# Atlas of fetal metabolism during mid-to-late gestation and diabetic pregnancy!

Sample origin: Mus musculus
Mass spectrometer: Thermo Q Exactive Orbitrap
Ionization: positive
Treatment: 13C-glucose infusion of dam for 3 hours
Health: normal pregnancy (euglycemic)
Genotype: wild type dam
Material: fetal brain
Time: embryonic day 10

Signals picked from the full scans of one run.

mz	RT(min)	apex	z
274.943	20.68	2.0e4	-
156.003	20.68	1.4e4	-
337.940	20.68	7.3e3	-
116.107	20.68	4.2e3	-
185.153	20.68	3.8e3	-
352.920	20.68	3.7e3	-
252.977	20.68	3.4e3	-
367.910	20.68	3.3e3	-
80.025	20.68	3.2e3	-
212.062	20.74	5.0e4	-
212.012	20.74	4.8e4	-
316.990	20.74	4.2e3	-
277.094	20.74	3.3e3	-
233.967	20.79	2.1e4	-
275.977	20.79	6.0e3	-
415.915	20.79	4.7e3	-
405.199	20.79	3.8e3	-
212.127	20.85	4.9e4	-
142.005	20.85	2.3e4	-
212.081	20.85	1.5e4	-
120.024	20.85	1.5e4	-
271.143	20.85	8.0e3	-
198.016	20.85	4.8e3	-
137.081	20.85	4.5e3	-
226.097	20.85	3.8e3	-
197.017	20.90	9.2e4	-
118.100	20.90	5.9e3	-
250.994	20.96	4.7e4	-
203.006	20.96	7.0e3	-
212.063	21.02	3.9e4	-
133.097	21.02	1.6e4	-
188.175	21.02	1.1e4	-
180.003	21.02	9.2e3	-
212.119	21.02	7.3e3	-
159.101	21.02	3.4e3	-
178.968	21.08	1.6e4	-
212.069	21.08	6.4e3	-
180.102	21.08	3.8e3	-
212.129	21.14	5.3e4	-
212.179	21.14	4.6e4	-
